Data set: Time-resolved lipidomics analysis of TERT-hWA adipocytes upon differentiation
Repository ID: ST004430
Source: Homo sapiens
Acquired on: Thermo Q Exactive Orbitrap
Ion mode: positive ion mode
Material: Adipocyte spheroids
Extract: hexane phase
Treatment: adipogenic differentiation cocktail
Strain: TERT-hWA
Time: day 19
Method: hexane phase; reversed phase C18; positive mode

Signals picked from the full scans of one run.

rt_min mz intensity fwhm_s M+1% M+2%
0.77 300.2019 2.1e7 8 13 -
0.77 256.1757 1.3e7 8 12 -
0.77 344.2281 1.2e7 11 15 -
0.77 284.2070 7.8e6 8 12 -
0.77 283.1754 7.4e6 8 12 -
0.77 388.2544 6.3e6 11 16 -
0.77 432.2809 4.0e6 11 18 -
0.77 328.2332 2.6e6 8 12 3
0.77 284.1877 2.5e6 8 - -
0.77 261.1120 2.5e6 8 - -
0.77 476.3071 2.3e6 11 - -
0.77 328.2134 1.9e6 8 - -
0.77 314.1811 1.2e6 8 - -
0.77 402.2339 1.1e6 8 16 -
0.77 327.2016 1.0e6 8 - -
0.77 564.3596 7.3e5 8 - -
0.77 416.2494 6.6e5 11 - -
0.77 460.2757 5.6e5 8 - -
0.77 372.2405 5.4e5 8 - -
0.77 253.1282 5.2e5 8 - -
0.77 252.1614 3.8e5 11 - -
0.77 310.1551 3.2e5 8 - -
0.82 318.1526 6.8e6 8 13 -
0.82 284.1708 4.3e6 11 - -
0.82 328.1969 4.0e6 11 14 -
0.82 314.2176 4.0e6 11 14 -
0.82 341.2286 3.2e6 8 18 -
0.82 267.1442 3.0e6 8 9 -
0.82 270.1914 3.0e6 11 - -
0.82 358.2436 2.0e6 8 - -
0.82 312.2020 2.0e6 8 - -
0.82 268.1758 1.6e6 8 - -
0.82 402.2703 1.4e6 11 - -
0.82 298.1864 1.4e6 13 29 -
0.82 254.1965 1.2e6 8 - -
0.82 342.2126 1.2e6 13 23 -
0.82 298.2228 1.1e6 8 - -
0.82 372.2231 9.7e5 11 - -
0.82 356.2283 9.3e5 8 - -
0.82 386.2389 9.2e5 13 21 -
0.82 254.1602 8.6e5 11 - -
0.82 446.2965 6.4e5 11 - -
0.82 282.1914 6.4e5 13 - -
0.82 372.2595 6.1e5 11 - -
0.82 342.2487 5.8e5 8 - -
0.82 430.2653 4.7e5 11 - -
0.82 282.1552 4.6e5 8 - -
0.82 275.1467 4.4e5 8 - -
0.82 283.1518 4.0e5 13 - -
0.82 253.1650 3.8e5 8 - -
0.82 362.1597 3.6e5 8 - -
0.82 376.1751 3.4e5 8 - -
0.82 490.3229 3.3e5 11 - -
0.86 264.1445 8.0e6 8 12 1
0.86 332.1682 5.7e6 10 - -
0.86 251.1857 2.7e6 8 14 13
0.86 272.1108 2.6e6 8 - -
0.86 286.1264 2.2e6 10 - -
0.86 285.1674 8.1e5 8 - -
0.86 444.2448 7.7e5 13 - -
0.86 312.2382 7.5e5 8 - -
0.86 292.2121 6.2e5 16 - -
0.86 400.2182 5.9e5 10 - -
0.86 273.1675 5.5e5 10 - -
0.86 255.1570 5.2e5 8 - -
0.86 309.2273 4.8e5 13 - -
0.86 326.2175 4.7e5 10 - -
0.86 290.2329 3.5e5 16 - -
0.86 400.2548 3.4e5 10 - -
0.90 252.2172 4.0e6 10 - -
0.90 268.2121 1.7e6 8 - -
0.90 296.2435 1.0e6 8 - -
0.90 322.1864 6.9e5 10 16 -
0.90 323.2179 6.5e5 8 - -
0.90 277.1285 3.5e5 10 - -
0.95 353.2285 1.3e6 8 - -
0.95 308.1708 3.7e5 11 - -
0.99 262.1288 1.1e6 11 - -
0.99 257.1288 7.8e5 8 - -
0.99 279.0937 6.0e5 11 20 -
0.99 372.0664 4.4e5 11 - -
0.99 374.0634 4.2e5 11 - -
1.03 329.0054 6.3e5 11 - -
1.03 327.0084 6.2e5 11 - -
1.35 354.2853 3.6e5 11 - -
1.35 356.2435 3.5e5 13 21 -
1.35 323.2221 3.2e5 8 - -
1.39 348.2384 7.5e6 8 17 2
1.39 320.2071 6.6e6 8 16 2
1.39 325.1625 4.8e5 8 - -
1.48 294.2067 9.5e6 11 18 -
1.48 322.2379 8.6e6 11 20 -
1.48 277.1802 5.8e5 11 - -
1.48 384.2749 3.6e5 19 24 -
1.52 339.2170 3.9e5 11 - -
1.52 382.2592 3.7e5 11 23 -
1.57 267.1958 3.3e6 11 17 -
1.62 312.2536 1.4e6 11 19 -
1.66 358.2015 2.3e6 13 20 3
1.66 313.1437 1.1e6 13 21 -
